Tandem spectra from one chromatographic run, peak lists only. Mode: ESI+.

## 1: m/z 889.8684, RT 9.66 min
577.518[1000] / 578.520[843] / 617.511[657] / 591.496[631] / 873.751[332] / 889.859[254] / 872.736[187] / 616.500[168] / 855.741[147] / 575.498[131] / 599.498[118] / 573.482[97] / 603.529[87] / 854.725[85] / 545.454[79] / 552.505[75] / 615.495[69] / 313.272[68] / 576.501[59] / 572.473[54] / 88.114[51] / 784.754[50] / 590.486[50] / 279.232[47] / 551.500[47] / 601.515[40] / 571.471[40] / 339.289[39] / 623.501[39] / 261.220[39] / 517.423[34] / 589.485[31] / 544.439[28] / 593.507[28] / 598.492[27] / 491.405[22].

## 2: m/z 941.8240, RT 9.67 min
906.763[1000] / 596.476[833] / 578.522[749] / 924.763[667] / 595.471[487] / 668.533[483] / 642.518[460] / 577.518[457] / 597.487[328] / 641.512[225] / 667.526[221] / 624.506[208] / 650.522[204] / 311.237[175] / 622.490[161] / 696.508[160] / 604.538[147] / 623.502[129] / 621.481[102] / 598.486[101] / 603.530[97] / 649.517[95] / 312.241[81] / 579.528[75] / 576.506[75] / 645.487[69] / 313.274[68] / 647.503[68] / 925.726[66] / 938.761[64] / 575.503[62] / 293.226[60] / 602.517[57] / 339.290[55] / 866.727[54] / 628.540[53].

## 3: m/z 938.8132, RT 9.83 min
577.517[1000] / 921.753[197] / 88.114[138] / 665.511[124] / 903.741[108] / 639.498[92] / 575.501[67] / 627.532[56] / 601.513[42] / 327.231[37] / 313.273[36] / 339.289[34] / 309.222[34] / 625.518[24] / 578.524[19] / 603.531[14] / 267.210[13] / 265.253[11] / 281.228[11] / 623.502[10].

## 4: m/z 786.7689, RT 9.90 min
786.769[1000] / 184.072[399] / 264.268[144] / 530.529[83] / 502.498[58] / 236.237[18] / 125.001[12].

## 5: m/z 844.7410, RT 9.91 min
573.482[1000] / 547.467[784] / 827.706[613] / 844.733[549] / 599.498[500] / 545.453[223] / 575.495[187] / 549.488[186] / 571.469[184] / 601.514[116] / 809.699[112] / 263.235[108] / 311.257[81] / 237.220[65] / 842.043[61] / 575.053[58] / 337.272[54] / 245.226[38] / 261.221[31] / 574.487[30] / 319.262[25] / 219.210[24] / 135.117[21] / 285.241[20] / 548.469[19] / 121.101[18] / 577.509[17] / 574.867[15] / 123.117[15] / 149.132[14] / 211.204[14] / 499.449[14] / 137.132[13] / 591.485[12] / 576.506[12] / 163.147[12].

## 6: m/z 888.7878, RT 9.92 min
577.516[1000] / 575.501[490] / 871.735[232] / 615.495[78] / 88.113[41] / 603.531[34] / 589.478[29] / 601.516[23] / 573.491[13] / 313.273[13] / 584.573[11] / 264.268[10] / 578.525[10].

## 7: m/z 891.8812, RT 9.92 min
578.517[1000] / 579.524[830] / 577.512[752] / 580.527[567] / 874.747[412] / 547.472[309] / 576.505[266] / 618.516[188] / 575.497[164] / 619.516[151] / 549.488[147] / 875.705[143] / 623.502[137] / 617.508[123] / 591.502[114] / 592.498[80] / 619.471[79] / 621.482[74] / 625.512[73] / 573.483[72] / 603.527[66] / 601.521[65] / 313.273[60] / 856.736[58] / 88.113[44] / 571.469[42] / 605.546[40] / 593.504[40] / 875.769[33] / 875.743[32] / 545.449[32] / 647.488[31] / 339.291[31] / 595.463[31] / 569.455[30] / 311.240[27].

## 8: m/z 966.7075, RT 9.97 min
88.113[1000] / 577.514[358] / 576.502[255] / 603.534[191] / 605.548[165] / 575.500[164] / 573.482[136] / 949.803[116] / 89.117[111] / 949.770[102] / 693.540[93] / 599.495[91] / 931.768[74] / 621.480[71] / 949.733[68] / 667.525[61] / 597.488[53] / 963.731[45] / 102.129[43].

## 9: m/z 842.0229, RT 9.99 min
575.503[1000] / 577.517[707] / 569.459[432] / 825.700[376] / 551.505[226] / 543.437[171] / 545.451[151] / 549.484[107] / 571.471[83] / 573.496[51] / 547.468[51] / 521.463[49] / 233.190[49] / 523.472[48] / 257.191[44] / 313.273[41] / 239.241[34] / 337.280[31] / 231.174[29] / 495.421[29] / 239.177[27] / 824.799[26] / 597.483[25] / 560.533[25] / 784.559[24] / 184.073[23] / 173.132[23] / 807.659[22] / 552.495[18] / 367.294[17] / 215.181[16] / 231.194[16] / 587.493[16] / 213.168[15] / 523.501[15] / 81.071[13].

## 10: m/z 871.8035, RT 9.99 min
854.729[1000] / 574.488[767] / 600.504[671] / 576.504[573] / 573.485[559] / 598.490[526] / 599.501[448] / 575.501[429] / 597.486[352] / 572.475[328] / 836.721[225] / 571.472[211] / 602.520[192] / 261.222[117] / 601.520[87] / 263.237[81] / 868.979[72] / 337.274[64] / 262.225[53] / 548.475[50] / 626.522[39] / 338.278[38] / 313.274[38] / 243.211[36] / 264.241[34] / 317.248[30] / 547.472[29] / 311.259[28] / 245.227[24] / 578.519[23] / 237.222[23] / 339.290[23] / 135.117[20] / 318.252[20] / 314.278[19] / 163.148[18].

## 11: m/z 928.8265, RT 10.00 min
928.826[1000] / 102.129[121] / 911.708[19] / 88.114[18] / 600.597[16] / 599.504[16] / 600.506[16] / 599.599[13] / 74.098[12] / 648.623[12] / 601.518[12] / 575.502[11] / 624.503[11] / 910.873[11] / 598.492[11] / 574.490[10] / 597.480[10] / 573.488[10] / 576.505[9] / 911.743[9] / 854.729[7] / 250.255[6] / 572.475[6] / 602.522[6] / 311.238[6] / 313.278[6] / 672.496[5].

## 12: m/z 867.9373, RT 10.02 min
523.475[1000] / 851.703[825] / 577.518[543] / 595.471[495] / 601.529[291] / 623.499[284] / 578.517[209] / 575.501[191] / 257.191[183] / 579.517[173] / 603.533[157] / 547.478[154] / 549.490[144] / 580.544[120] / 573.501[113] / 851.741[102] / 569.446[96] / 313.273[95] / 580.518[78] / 311.230[74] / 599.509[70] / 623.530[66] / 571.453[63] / 569.470[61] / 573.474[61] / 597.466[56] / 549.475[56] / 265.269[53] / 850.713[51] / 551.503[51] / 88.113[48] / 850.757[47] / 607.533[47] / 594.488[46] / 521.434[45] / 579.542[45].

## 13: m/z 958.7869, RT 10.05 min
940.846[1000] / 612.605[204] / 264.268[123] / 613.519[33] / 630.615[23] / 876.712[13] / 941.759[13] / 941.858[11].

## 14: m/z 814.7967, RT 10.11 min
814.799[1000] / 264.269[151] / 558.563[141] / 236.236[35] / 184.073[26] / 530.530[12] / 336.327[11] / 586.594[10] / 586.571[5].

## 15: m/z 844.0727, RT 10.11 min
577.517[1000] / 571.473[379] / 573.486[202] / 575.504[164] / 545.458[148] / 827.712[137] / 549.483[95] / 523.471[92] / 547.469[92] / 599.504[60] / 233.191[37] / 551.496[28] / 313.273[23] / 264.270[22] / 601.530[21] / 586.595[17] / 265.266[17] / 547.494[16] / 587.601[15] / 809.698[14] / 842.018[13] / 339.282[13] / 215.180[12] / 826.808[12] / 263.256[12] / 243.211[12] / 603.540[11] / 261.222[11] / 149.134[11].

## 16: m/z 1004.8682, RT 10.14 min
175.118[1000] / 601.514[340] / 102.129[173] / 946.796[168] / 176.118[161] / 673.520[122] / 846.766[91] / 625.518[78] / 176.129[62] / 662.483[60] / 649.498[60] / 649.538[60] / 647.496[60] / 627.544[59] / 625.544[59] / 846.737[46] / 623.497[39] / 100.110[35] / 100.124[31] / 158.086[29] / 74.099[27] / 88.115[26] / 675.534[20].

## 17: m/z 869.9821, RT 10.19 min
597.487[1000] / 549.487[854] / 573.485[673] / 853.724[654] / 575.504[623] / 599.504[492] / 577.519[333] / 603.533[319] / 571.473[296] / 551.506[261] / 313.273[145] / 601.517[114] / 523.476[90] / 625.520[65] / 311.266[61] / 835.729[54] / 287.238[50] / 569.444[50] / 867.958[49] / 782.570[47] / 243.208[46] / 852.738[43] / 264.273[43] / 259.208[42] / 203.181[42] / 263.241[41] / 267.209[39] / 505.419[38] / 161.130[37] / 261.218[35] / 269.225[34] / 547.465[34] / 201.169[31] / 237.228[29] / 337.263[27] / 625.546[26].

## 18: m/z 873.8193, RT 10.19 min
856.744[1000] / 576.504[854] / 600.505[782] / 575.500[651] / 574.489[535] / 599.501[526] / 602.519[513] / 573.486[400] / 578.520[374] / 601.518[356] / 577.517[286] / 838.736[189] / 263.238[103] / 870.987[79] / 261.222[74] / 313.274[62] / 264.242[52] / 604.538[48] / 550.491[47] / 337.274[45] / 339.290[43] / 262.225[39] / 245.227[35] / 314.278[35] / 549.486[27] / 239.237[27] / 265.254[25] / 340.294[24] / 603.533[23] / 319.264[23] / 338.278[20] / 855.744[20] / 526.471[20] / 243.211[18] / 246.230[18] / 163.148[16].

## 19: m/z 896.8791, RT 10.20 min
551.503[1000] / 623.503[880] / 575.503[803] / 577.518[530] / 879.744[519] / 599.504[199] / 549.487[177] / 597.488[160] / 313.274[141] / 311.239[118] / 625.519[91] / 287.238[71] / 293.227[56] / 269.228[55] / 893.905[46] / 601.519[42] / 337.275[42] / 339.289[42] / 239.237[42] / 285.222[41] / 861.730[40] / 203.180[36] / 573.485[31] / 201.165[30] / 552.504[28] / 267.212[27] / 624.503[27] / 576.506[23] / 227.181[18] / 880.747[17] / 185.133[16] / 367.279[15] / 603.533[15] / 171.117[14] / 131.086[13] / 578.521[13].

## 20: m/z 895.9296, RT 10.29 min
551.502[1000] / 613.610[685] / 623.505[643] / 264.268[588] / 612.608[323] / 265.271[302] / 575.502[293] / 879.742[227] / 577.520[153] / 311.236[82] / 599.504[80] / 313.272[77] / 597.484[51] / 88.114[50] / 549.479[42] / 611.588[40] / 550.488[37] / 293.227[36].

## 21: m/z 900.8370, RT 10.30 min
578.521[1000] / 579.524[987] / 883.765[746] / 627.525[554] / 577.515[552] / 601.511[445] / 626.522[427] / 600.506[352] / 603.526[226] / 576.507[213] / 602.521[184] / 599.501[118] / 625.517[117] / 287.236[97] / 288.239[94] / 575.501[92] / 865.758[90] / 340.292[77] / 313.273[75] / 605.539[75] / 314.276[74] / 604.537[62] / 269.226[60] / 270.228[60] / 339.289[59] / 897.914[58] / 203.179[53] / 552.503[49] / 553.504[43] / 629.541[43] / 289.246[39] / 204.183[34] / 341.294[32] / 551.497[28] / 628.539[27] / 315.277[27].

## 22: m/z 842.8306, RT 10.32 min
842.833[1000] / 264.268[203] / 586.592[187] / 364.357[16] / 558.554[9] / 604.602[8] / 840.121[8].

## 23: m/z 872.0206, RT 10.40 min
575.500[1000] / 599.502[699] / 573.482[369] / 855.742[297] / 601.518[290] / 551.505[265] / 577.516[245] / 313.273[54] / 837.737[37] / 576.507[34] / 549.486[33] / 600.507[32] / 598.503[28] / 261.222[28] / 287.235[25] / 574.486[23] / 263.239[16] / 571.482[16] / 245.224[14] / 602.512[14] / 868.957[13] / 339.286[13] / 854.693[13] / 784.580[12] / 605.554[12] / 269.224[12] / 603.526[11] / 203.176[11] / 243.215[10] / 574.503[10].

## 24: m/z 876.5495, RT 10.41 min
577.509[1000] / 603.524[999] / 602.521[939] / 576.505[939] / 578.520[855] / 579.523[810] / 575.502[493] / 859.765[462] / 601.518[428] / 605.540[244] / 604.538[206] / 841.755[80] / 873.995[64] / 263.237[62] / 264.241[54] / 265.251[47] / 314.277[32] / 313.273[32] / 339.288[31] / 266.256[30] / 340.293[29] / 858.846[26] / 574.489[24] / 239.237[22] / 858.757[21] / 245.226[20] / 246.230[17] / 240.240[16] / 552.506[14] / 553.508[14] / 338.278[12] / 551.499[12] / 247.239[12] / 135.117[11] / 320.267[11] / 337.273[11].

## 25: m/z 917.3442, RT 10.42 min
917.347[1000] / 612.884[512] / 613.890[321] / 601.519[53] / 59.063[46] / 611.876[45] / 857.760[35] / 575.499[34] / 614.892[29] / 577.520[25] / 858.766[21] / 602.522[20] / 576.500[14] / 882.792[7].

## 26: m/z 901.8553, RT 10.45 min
602.520[1000] / 577.517[944] / 884.776[928] / 601.517[740] / 604.535[731] / 628.537[702] / 578.520[630] / 603.533[534] / 627.533[465] / 576.506[294] / 600.506[254] / 866.768[252] / 575.503[186] / 599.503[128] / 630.554[113] / 289.253[109] / 606.552[82] / 339.290[77] / 898.932[73] / 290.257[57] / 265.253[56] / 574.492[54] / 579.526[51] / 605.549[50] / 263.237[49] / 629.552[48] / 340.293[44] / 313.275[44] / 271.242[35] / 883.863[33] / 573.487[30] / 345.279[28] / 264.242[26] / 266.256[25] / 314.279[23] / 552.503[22].

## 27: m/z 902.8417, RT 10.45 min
603.525[1000] / 602.521[922] / 885.780[848] / 629.542[701] / 605.540[665] / 604.536[630] / 628.538[585] / 578.521[571] / 579.524[552] / 601.516[520] / 577.515[413] / 867.772[206] / 576.507[179] / 627.534[176] / 600.506[137] / 575.500[90] / 631.556[64] / 289.253[63] / 290.256[63] / 899.928[62] / 630.554[57] / 607.554[51] / 606.551[50] / 339.290[45] / 340.293[44] / 599.502[43] / 265.252[42] / 574.492[34] / 884.870[33] / 263.236[31] / 266.255[28] / 264.241[27] / 884.782[26] / 314.277[25] / 291.261[25] / 271.241[24].

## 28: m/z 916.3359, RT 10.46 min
916.334[1000] / 59.063[410] / 612.882[329] / 617.537[313] / 616.537[305] / 611.876[300] / 618.555[217] / 602.521[205] / 619.558[194] / 603.528[174] / 601.517[142] / 899.794[129] / 615.538[110] / 613.890[99] / 630.548[81] / 629.546[55] / 589.504[55] / 898.884[53] / 631.553[48] / 575.500[47] / 897.865[46].

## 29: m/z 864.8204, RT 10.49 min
591.524[1000] / 565.509[877] / 564.505[827] / 590.522[787] / 579.524[688] / 578.520[604] / 577.510[491] / 576.505[286] / 563.502[263] / 589.517[220] / 566.520[216] / 605.537[206] / 567.525[201] / 604.537[162] / 592.536[100] / 593.543[96] / 847.765[89] / 575.502[85] / 603.529[40] / 862.028[34].

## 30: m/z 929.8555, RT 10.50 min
912.805[1000] / 629.543[557] / 579.525[521] / 630.547[499] / 655.558[433] / 656.561[408] / 578.522[374] / 580.529[340] / 628.537[307] / 654.549[215] / 605.539[183] / 604.536[160] / 606.540[120] / 577.518[115] / 627.533[111] / 894.786[106] / 631.559[95] / 632.563[87] / 603.533[78] / 316.273[65] / 315.272[61] / 926.867[43] / 602.521[41] / 601.524[36] / 317.276[32] / 340.295[32] / 298.262[29].

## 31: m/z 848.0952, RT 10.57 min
575.502[1000] / 577.518[490] / 549.492[408] / 551.501[222] / 576.502[63] / 603.530[55] / 602.522[26] / 550.491[23] / 846.049[23] / 831.754[23] / 574.496[22] / 573.498[19] / 550.477[16] / 547.471[14].

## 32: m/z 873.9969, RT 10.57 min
601.519[1000] / 575.501[995] / 577.514[888] / 603.530[156] / 576.510[134] / 856.740[98] / 600.500[81] / 857.777[77] / 573.481[70] / 574.499[55] / 602.536[54] / 857.748[54] / 600.529[37] / 263.236[36] / 578.517[29] / 313.279[28] / 602.502[25] / 574.468[21] / 265.250[20] / 599.510[19] / 603.562[18] / 839.727[17] / 339.282[14] / 261.218[14] / 135.120[13] / 871.125[11] / 871.968[11] / 599.588[11] / 758.572[11].

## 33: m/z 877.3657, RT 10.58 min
577.515[1000] / 578.519[848] / 603.531[801] / 604.535[730] / 860.777[152] / 576.506[118] / 575.503[76] / 580.531[76] / 265.252[62] / 579.530[60] / 875.004[41] / 606.547[40] / 266.256[32] / 339.289[25] / 239.237[24] / 605.551[22] / 313.274[20] / 247.242[16] / 340.293[15] / 842.765[13] / 859.771[13] / 602.611[12] / 576.686[12] / 580.093[11].

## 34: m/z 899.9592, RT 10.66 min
601.519[1000] / 577.518[476] / 603.534[443] / 578.519[320] / 627.535[263] / 602.522[245] / 882.764[223] / 600.507[219] / 883.773[192] / 599.502[175] / 579.531[169] / 626.523[151] / 575.501[85] / 625.515[77] / 576.506[66] / 339.292[47] / 287.237[38] / 313.274[35] / 865.758[32] / 604.535[32] / 864.762[25] / 269.230[24] / 289.252[22] / 203.180[22] / 265.253[22] / 628.543[20] / 605.552[17] / 263.236[17] / 288.244[14] / 340.290[14] / 629.535[14] / 573.486[13].

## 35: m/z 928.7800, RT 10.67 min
629.549[1000] / 911.805[793] / 631.565[658] / 601.518[638] / 603.533[570] / 627.534[565] / 655.565[505] / 605.549[501] / 577.519[453] / 599.505[190] / 893.797[182] / 289.254[108] / 339.291[91] / 575.505[85] / 925.872[71] / 317.285[66] / 633.584[52] / 657.583[52] / 265.254[48] / 573.491[43] / 263.238[41] / 271.243[34] / 341.306[28] / 299.274[28] / 345.281[24] / 313.275[24] / 367.322[22] / 291.270[21] / 606.557[20] / 630.564[19] / 579.532[18] / 607.556[18] / 293.285[16] / 373.313[16] / 555.512[16] / 337.275[15].

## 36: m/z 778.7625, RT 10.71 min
761.735[1000] / 778.763[307] / 239.236[133] / 116.143[42] / 255.233[32] / 743.633[23] / 505.499[16] / 237.222[15] / 257.252[12] / 221.220[11].

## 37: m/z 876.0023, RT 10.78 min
577.519[1000] / 603.535[622] / 576.507[297] / 602.521[285] / 578.522[219] / 575.501[182] / 601.518[116] / 858.763[48] / 604.539[42] / 859.777[28] / 579.532[26] / 265.252[19] / 313.272[13] / 339.291[11] / 239.238[10].

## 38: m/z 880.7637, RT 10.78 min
607.556[1000] / 579.525[977] / 606.553[909] / 578.522[866] / 581.540[756] / 580.536[738] / 577.519[366] / 605.550[351] / 863.797[60] / 552.507[55] / 553.510[53] / 551.496[40] / 878.016[33] / 265.252[24] / 550.491[21] / 266.257[20] / 608.567[18] / 609.571[16] / 267.266[16] / 239.237[15] / 240.238[12].

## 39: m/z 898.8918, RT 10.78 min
898.894[1000] / 577.517[172] / 601.518[160] / 614.622[160] / 599.504[153] / 264.269[131] / 881.748[118] / 625.520[92] / 575.504[52] / 603.537[33] / 578.523[16] / 627.532[15] / 287.238[15] / 579.522[12] / 576.505[12] / 606.555[12] / 392.384[11] / 313.273[10] / 339.288[9] / 580.537[8] / 581.540[8] / 642.653[8] / 607.551[8] / 269.226[8] / 811.615[7] / 863.746[7] / 573.493[7] / 895.935[6] / 551.495[6] / 602.530[6] / 896.037[6] / 203.178[5] / 265.253[5].

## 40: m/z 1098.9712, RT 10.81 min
1098.964[1000] / 825.689[389] / 575.504[189] / 801.698[169] / 799.681[105] / 827.712[80] / 1081.929[59] / 577.518[40] / 601.519[18] / 489.427[14] / 573.488[12] / 549.481[11] / 551.502[11] / 1095.446[9] / 803.727[9] / 545.451[8] / 599.500[8] / 569.453[7] / 603.554[7] / 239.242[7] / 853.724[7] / 803.695[6] / 681.573[5] / 802.708[5].

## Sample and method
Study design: Untargeted lipidomics compares hepatic lipid profiles of wild type and knockout mice fed a high fat diet for 10 weeks. Each sample pooled liver tissue from three mice of the same group.
Method: QTOF positive mode
Run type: pooled QC
Project: Metabolomics Workbench ST000683 - GNPS - Untargeted Lipidomics for hepatic lipid profile wild type versus knockout
